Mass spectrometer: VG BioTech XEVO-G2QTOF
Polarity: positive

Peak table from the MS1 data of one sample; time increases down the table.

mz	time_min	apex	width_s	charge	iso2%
435.161	4.43	2.9e2	2	2	-
141.959	4.43	1.8e2	2	-	-
199.988	4.43	1.5e2	2	-	-
308.087	4.43	1.5e2	3	-	-
210.156	4.43	1.3e2	2	-	-
125.096	4.44	1.2e2	1	-	-
102.011	4.44	1.8e2	2	-	-
98.984	4.44	1.3e2	2	-	-
141.090	4.44	3.6e2	6	-	-
163.039	4.44	2.1e2	5	-	-
933.287	4.44	2.1e2	2	-	-
612.168	4.44	1.3e2	1	-	-
449.101	4.45	2.1e2	2	-	-
109.101	4.45	1.3e2	2	-	-
933.261	4.45	2.8e2	2	1	-
102.016	4.45	1.3e2	2	-	-
171.992	4.45	2.9e2	5	-	-
648.211	4.45	2.7e2	3	-	-
371.206	4.45	2.2e2	3	-	-
181.120	4.45	2.1e2	5	-	-
139.989	4.45	1.6e2	1	-	-
357.101	4.45	1.4e2	3	-	-
169.084	4.45	1.3e2	1	-	-
156.970	4.45	1.2e2	2	-	-
595.164	4.46	2.5e2	4	-	-
251.127	4.46	1.7e2	2	-	-
89.508	4.46	1.6e2	1	-	-
149.045	4.46	2.6e2	4	-	-
195.140	4.46	1.9e2	3	-	-
113.965	4.46	1.7e2	1	-	-
154.992	4.47	1.6e2	5	-	-
147.929	4.47	1.2e2	3	-	-
592.295	4.47	3.8e2	3	-	-
112.519	4.47	1.8e2	2	-	-
125.099	4.47	1.8e2	2	-	-
426.150	4.47	1.8e2	3	-	-
211.133	4.47	1.7e2	4	-	-
549.221	4.47	1.5e2	2	-	-
137.095	4.50	2.1e2	3	-	-
202.951	4.50	1.9e2	5	-	-
596.170	4.50	1.3e2	5	-	-
409.163	4.50	3.3e2	3	-	-
169.979	4.50	2.5e2	4	-	-
148.059	4.50	1.9e2	3	-	-
711.266	4.50	1.9e2	4	-	-
594.313	4.50	1.8e2	3	-	-
192.145	4.50	1.3e2	3	-	-
139.987	4.50	1.3e2	2	-	-
851.297	4.51	1.8e2	3	-	-
169.968	4.51	1.3e2	2	-	-
139.112	4.51	1.7e2	5	-	-
594.303	4.51	2.9e2	2	1	-
371.202	4.51	2.2e2	1	-	-
90.507	4.51	1.3e2	3	-	-
592.289	4.52	3.8e2	1	-	-
834.278	4.52	1.6e2	1	-	-
141.960	4.52	1.3e2	2	-	-
576.282	4.52	3.3e2	2	-	-
184.985	4.52	2.3e2	4	-	-
303.046	4.52	1.9e2	1	-	-
98.984	4.52	1.6e2	5	-	-
188.960	4.52	1.5e2	2	-	-
123.115	4.52	1.4e2	4	-	-
308.088	4.52	1.3e2	2	-	-
648.221	4.52	3.0e2	4	-	-
149.930	4.52	2.0e2	7	-	-
175.148	4.53	2.9e2	4	-	-
411.181	4.54	3.4e2	3	-	-
590.271	4.54	1.5e2	3	-	-
135.117	4.54	3.7e2	4	-	-
109.101	4.54	1.6e2	3	-	-
102.014	4.54	1.5e2	4	-	-
130.010	4.55	2.1e2	5	-	-
182.990	4.55	1.5e2	2	-	-
186.956	4.55	3.6e2	10	-	-
449.115	4.55	2.3e2	4	-	-
195.138	4.55	1.9e2	3	-	-
594.311	4.55	1.7e2	2	-	-
374.232	4.56	1.4e2	1	-	-
648.227	4.56	1.4e2	1	-	-
163.115	4.56	1.2e2	3	-	-
212.171	4.56	2.5e2	3	-	-
199.990	4.56	2.0e2	6	-	-
119.085	4.56	2.0e2	5	-	-
128.950	4.57	3.3e2	8	-	-
625.302	4.57	2.9e2	1	-	-
171.991	4.57	2.1e2	2	-	-
90.503	4.57	1.7e2	3	-	-
405.134	4.57	1.4e2	3	-	-
606.290	4.57	1.3e2	1	-	-
625.294	4.57	3.3e2	2	-	-
233.117	4.57	3.1e2	4	-	-
215.107	4.57	1.7e2	1	-	-
209.152	4.57	1.4e2	1	-	-
463.128	4.57	1.3e2	1	-	-
606.276	4.57	1.6e2	3	-	-
583.224	4.58	4.0e2	2	-	-
153.127	4.58	2.8e2	2	-	-
163.041	4.58	1.9e2	3	-	-
551.227	4.58	1.4e2	2	-	-
199.987	4.58	1.9e2	2	-	-
202.953	4.58	1.6e2	2	-	-
549.212	4.59	2.7e2	2	-	-
181.122	4.59	1.4e2	8	-	-
611.162	4.59	1.2e2	2	-	-
159.064	4.60	2.5e2	2	-	-
130.969	4.60	3.9e2	2	-	-
130.009	4.60	2.3e2	6	-	-
167.069	4.60	1.5e2	6	-	-
182.963	4.60	1.3e2	6	-	-
287.143	4.61	1.2e2	5	-	-
169.086	4.62	4.0e2	3	-	-
272.638	4.62	1.9e2	4	-	-
595.164	4.62	1.8e2	3	-	-
102.010	4.62	1.6e2	4	-	-
125.057	4.62	1.3e2	3	-	-
147.931	4.62	1.5e2	8	-	-
154.990	4.64	2.8e2	3	-	-
549.220	4.64	2.6e2	4	-	-
484.283	4.64	1.4e2	3	-	-
505.206	4.66	3.0e2	5	-	-
209.153	4.66	1.3e2	4	-	-
175.148	4.67	2.6e2	3	-	-
236.143	4.67	2.1e2	3	-	-
211.134	4.67	2.0e2	5	-	-
163.058	4.67	1.8e2	4	-	-
611.157	4.67	1.6e2	3	-	-
449.102	4.67	1.5e2	4	-	-
153.124	4.67	1.4e2	6	-	-
592.300	4.68	2.7e2	3	-	-
171.995	4.68	2.2e2	4	-	-
182.985	4.68	1.9e2	4	-	-
648.222	4.68	1.9e2	1	-	-
487.154	4.68	1.6e2	1	-	-
802.820	4.68	1.6e2	1	2	-
567.222	4.69	1.7e2	3	-	-
457.205	4.69	1.6e2	3	-	-
649.215	4.69	1.7e2	3	-	-
169.085	4.69	3.8e2	2	-	-
441.299	4.69	1.9e2	5	-	-
171.105	4.69	1.7e2	1	-	-
125.094	4.69	1.5e2	2	-	-
253.142	4.70	2.6e2	3	-	-
163.039	4.70	2.5e2	4	-	-
145.047	4.70	1.8e2	2	-	-
171.150	4.70	1.4e2	5	-	-
111.984	4.70	1.2e2	4	-	-
737.322	4.70	3.7e2	2	-	-
592.285	4.70	2.1e2	1	-	-
608.302	4.70	1.9e2	1	-	-
580.391	4.70	1.8e2	2	-	-
163.064	4.70	1.3e2	2	-	-
182.957	4.70	1.3e2	1	-	-
773.200	4.70	1.2e2	2	-	-
552.243	4.70	2.4e2	1	1	-
453.271	4.70	2.2e2	1	-	-
143.072	4.70	2.1e2	2	-	-
236.140	4.70	1.6e2	2	-	-
535.211	4.70	1.2e2	1	-	-
409.167	4.70	3.5e2	1	-	-
112.018	4.70	3.5e2	2	-	-
408.265	4.70	1.7e2	2	-	-
345.245	4.70	1.6e2	3	-	-
143.070	4.71	3.3e2	3	-	-
365.152	4.71	2.0e2	3	-	-
742.427	4.71	1.7e2	2	-	-
147.929	4.71	1.5e2	1	-	-
127.038	4.71	1.4e2	2	-	-
743.451	4.71	1.2e2	1	-	-
449.109	4.71	1.2e2	1	-	-
435.158	4.71	1.8e2	2	-	-
239.182	4.71	1.8e2	2	-	-
153.131	4.71	1.6e2	2	-	-
435.254	4.72	3.4e2	2	-	-
569.245	4.72	2.5e2	2	-	-
737.340	4.72	2.4e2	3	-	-
195.141	4.72	1.9e2	2	-	-
553.229	4.72	1.3e2	2	-	-
112.017	4.72	3.9e2	1	-	-
453.261	4.72	3.5e2	2	-	-
169.089	4.72	3.1e2	3	-	-
552.235	4.72	2.8e2	2	-	-
534.226	4.72	1.9e2	1	-	-
113.963	4.72	1.2e2	4	-	-
742.456	4.73	2.3e2	1	-	-
574.278	4.73	2.1e2	1	-	-
267.180	4.73	1.9e2	1	-	-
165.126	4.73	1.6e2	1	-	-
223.985	4.73	1.3e2	1	-	-
197.117	4.73	1.6e2	3	-	-
575.290	4.73	1.5e2	1	-	-
309.207	4.73	1.3e2	1	-	-
495.165	4.73	4.0e2	1	-	-
184.986	4.73	3.0e2	3	-	-
435.246	4.73	2.1e2	1	1	-
502.271	4.73	1.6e2	1	-	-
155.107	4.73	1.4e2	4	-	-
123.118	4.73	1.2e2	2	-	-
574.299	4.74	1.2e2	2	-	-
169.978	4.74	4.0e2	2	-	-
